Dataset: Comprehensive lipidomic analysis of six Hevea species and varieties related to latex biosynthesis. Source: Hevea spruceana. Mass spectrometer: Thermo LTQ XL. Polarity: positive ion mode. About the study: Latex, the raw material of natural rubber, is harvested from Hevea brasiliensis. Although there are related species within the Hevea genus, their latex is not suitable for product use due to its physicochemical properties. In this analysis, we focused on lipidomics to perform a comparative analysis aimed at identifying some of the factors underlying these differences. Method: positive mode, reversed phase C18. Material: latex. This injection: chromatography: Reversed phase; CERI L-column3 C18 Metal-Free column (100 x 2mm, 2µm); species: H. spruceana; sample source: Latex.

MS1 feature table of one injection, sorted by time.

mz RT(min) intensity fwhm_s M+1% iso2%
782.7 23.95 6.4e4 20 56 17
884.7 23.95 4.8e4 16 68 -
906.7 23.95 4.4e4 16 - -
754.6 23.95 4.1e4 20 44 15
595.6 23.95 2.0e4 16 47 -
1064.9 23.95 1.8e4 12 - -
470.3 23.95 1.5e4 12 - -
929.8 23.95 1.4e4 12 - -
922.7 23.95 1.3e4 24 - -
699.6 24.02 7.9e4 16 43 14
1229.9 24.02 2.3e4 24 60 -
1224.9 24.02 2.1e4 24 92 -
730.7 24.16 7.4e4 16 46 12
1002.8 24.16 2.7e4 16 - -
541.5 24.16 2.0e4 16 51 -
702.6 24.16 1.7e4 16 - -
625.6 24.16 1.7e4 16 - -
341.3 24.16 1.6e4 16 - -
485.4 24.16 1.4e4 16 - -
708.6 24.16 1.2e4 16 - -
962.8 24.16 1.2e4 16 - -
980.8 24.16 1.1e4 16 90 -
696.7 24.16 1.1e4 16 - -
863.7 24.23 7.1e4 20 65 -
887.8 24.23 3.3e4 20 - -
852.7 24.23 1.2e4 20 - -
858.7 24.29 4.6e4 16 61 -
1028.8 24.29 1.9e4 16 - -
851.7 24.29 1.2e4 24 - -
1006.8 24.29 1.1e4 16 - -
988.8 24.29 1.0e4 25 - -
1050.8 24.36 2.0e4 16 - -
666.6 24.43 3.7e4 16 38 -
638.5 24.43 3.0e4 16 - -
1055.3 24.43 1.7e4 16 93 -
1224.9 24.43 1.6e4 16 - -
361.3 24.43 1.5e4 20 - -
621.5 24.43 1.4e4 12 - -
865.7 24.50 4.3e5 20 58 16
860.7 24.50 4.2e5 20 56 19
888.8 24.50 3.1e5 20 61 19
881.7 24.50 1.4e5 20 59 17
397.4 24.50 1.1e5 20 30 -
1076.8 24.50 3.9e4 24 62 -
840.7 24.50 3.9e4 20 72 -
795.6 24.50 3.2e4 24 68 -
429.3 24.50 2.1e4 20 - -
1081.8 24.50 1.6e4 20 73 -
874.7 24.50 1.4e4 16 79 -
1104.9 24.50 1.1e4 20 - -
750.6 24.56 1.7e5 20 - -
751.6 24.56 1.3e5 16 35 -
768.7 24.56 5.9e4 20 - -
772.6 24.56 2.2e4 12 - -
916.8 24.56 1.5e4 20 42 -
808.7 24.56 1.4e4 20 63 -
1200.9 24.56 1.3e4 12 67 -
749.6 24.63 5.3e4 16 - -
796.7 24.63 2.8e4 20 60 -
789.6 24.63 2.2e4 16 46 -
838.7 24.70 9.4e4 12 58 -
718.6 24.70 8.8e4 16 58 15
866.7 24.70 7.9e4 12 54 14
690.6 24.70 7.7e4 16 38 8
673.6 24.70 3.5e4 16 47 -
1226.9 24.70 2.9e4 24 75 -
1231.9 24.70 2.8e4 20 75 -
938.9 24.70 2.6e4 12 55 -
413.3 24.70 1.9e4 28 - -
695.5 24.70 1.6e4 16 35 -
1062.9 24.77 1.1e4 16 100 -
810.7 24.83 7.3e4 20 54 14
623.6 24.83 3.2e4 28 - -
782.7 24.90 5.7e4 24 54 18
882.7 24.90 4.5e4 16 - -
765.6 24.90 3.1e4 24 60 13
910.8 24.90 2.1e4 20 48 -
1030.8 24.97 3.6e4 16 69 23
1008.8 24.97 3.0e4 16 70 -
1130.3 24.97 2.4e4 16 - -
990.8 24.97 2.1e4 12 67 -
427.3 24.97 1.5e4 20 - -
1132.3 24.97 1.0e4 16 - -
663.5 25.04 1.8e5 16 46 -
732.6 25.04 2.8e4 16 45 -
708.5 25.04 2.8e4 16 - -
1128.3 25.04 2.4e4 16 87 -
1258.6 25.04 1.9e4 45 84 21
1052.8 25.04 1.7e4 16 71 -
1011.5 25.04 1.7e4 20 - -
807.2 25.04 1.6e4 261 - -
497.2 25.04 1.4e4 65 - -
519.2 25.04 1.3e4 20 - -
371.1 25.04 1.2e4 178 - -
331.2 25.04 1.1e4 20 - -
217.2 25.04 1.0e4 16 - -
758.7 25.10 5.1e4 16 55 10
1078.8 25.10 3.2e4 20 80 27
730.7 25.10 1.8e4 16 57 -
735.6 25.10 1.5e4 16 - -
1083.8 25.10 1.4e4 16 - -
715.2 25.24 1.6e4 125 - -
1228.9 25.31 2.9e4 16 77 -
1233.9 25.31 2.1e4 20 101 -
888.8 25.37 4.3e4 16 59 -
893.7 25.37 3.8e4 20 - -
916.8 25.37 3.5e4 28 72 -
964.7 25.37 3.4e4 16 - -
1008.8 25.37 3.2e4 16 78 -
981.8 25.37 1.1e4 12 - -
980.8 25.37 1.0e4 20 - -
694.6 25.44 1.6e5 16 48 13
666.6 25.44 1.5e5 16 50 -
720.6 25.44 1.1e5 16 50 -
692.6 25.44 1.0e5 16 47 -
649.6 25.44 7.0e4 16 48 -
389.3 25.44 5.9e4 16 28 -
675.6 25.44 4.8e4 20 49 -
429.3 25.44 3.4e4 16 25 -
671.5 25.44 3.4e4 16 - -
687.5 25.44 2.0e4 16 - -
443.3 25.44 1.9e4 12 38 -
457.4 25.44 1.8e4 12 - -
205.2 25.44 1.5e4 20 - -
713.5 25.44 1.4e4 12 - -
808.7 25.44 1.2e4 16 - -
525.4 25.44 1.1e4 12 - -
469.4 25.44 1.1e4 24 - -
866.7 25.51 1.6e5 16 61 23
894.8 25.51 1.6e5 16 62 22
824.7 25.51 4.8e4 20 67 15
796.7 25.51 3.6e4 20 68 -
966.9 25.51 2.3e4 16 56 -
779.7 25.51 2.1e4 20 - -
249.1 25.51 1.3e4 16 - -
455.4 25.51 1.3e4 20 - -
1202.3 25.58 3.0e4 16 106 -
977.7 25.58 2.3e4 20 - -
850.7 25.58 1.9e4 24 60 -
822.7 25.58 1.7e4 20 51 -
838.7 25.71 1.1e5 20 57 15
810.7 25.71 8.1e4 24 55 18
793.7 25.71 4.7e4 20 49 -
651.6 25.71 1.9e4 20 - -
991.8 25.78 3.4e4 12 74 -
864.7 25.78 2.6e4 12 - -
836.7 25.78 2.3e4 20 64 -
935.7 25.78 1.9e4 24 - -
1080.9 25.78 1.9e4 20 59 -
403.3 25.78 1.7e4 33 - -
876.7 25.78 1.2e4 16 - -
908.7 25.85 3.2e4 16 58 -
818.7 25.85 1.6e4 24 61 -
880.7 25.85 1.6e4 12 50 -
919.7 25.85 1.6e4 16 - -
864.7 25.85 1.0e4 16 - -
786.7 25.92 4.9e4 16 66 -
758.7 25.92 1.5e4 16 - -
597.5 25.92 1.1e4 16 - -
1231.0 25.92 1.1e4 20 108 -
1235.9 25.92 1.1e4 20 - -
1005.8 25.98 5.7e4 20 70 -
949.7 25.98 2.1e4 16 - -
468.8 25.98 2.1e4 16 - -
341.3 25.98 1.2e4 24 - -
1050.8 25.98 1.1e4 12 - -
766.6 26.05 2.5e5 16 57 21
749.6 26.05 9.8e4 16 60 22
771.6 26.05 5.2e4 16 61 -
680.6 26.05 4.0e4 20 - -
1277.4 26.05 3.4e4 16 103 -
1276.4 26.05 2.4e4 16 - -
663.6 26.05 1.8e4 20 - -
1392.4 26.05 1.2e4 16 - -
950.8 26.12 3.5e4 16 83 -
952.8 26.12 3.1e4 24 63 -
1082.9 26.12 1.4e4 28 - -
683.6 26.19 4.0e5 12 - -
922.8 26.19 1.7e5 20 71 -
907.7 26.19 3.0e4 16 - -
963.8 26.19 3.0e4 16 67 -
994.9 26.19 2.8e4 12 71 -
277.2 26.19 2.0e4 12 - -
894.8 26.25 2.1e5 20 76 -
852.7 26.25 5.0e4 20 56 -
722.6 26.32 6.5e5 16 - -
684.6 26.32 6.4e5 20 20 3
700.6 26.32 6.0e5 20 47 9
728.7 26.32 5.5e5 20 47 9
413.3 26.32 5.4e5 16 25 4
695.6 26.32 4.5e5 16 23 -
677.6 26.32 3.3e5 16 51 12
705.6 26.32 2.1e5 20 45 9
417.3 26.32 2.0e5 12 26 -
457.4 26.32 1.1e5 16 36 -
699.6 26.32 1.0e5 16 45 12
485.4 26.32 9.0e4 16 25 9
724.6 26.32 8.6e4 16 - -
471.4 26.32 8.1e4 16 28 -
715.5 26.32 7.1e4 16 50 -
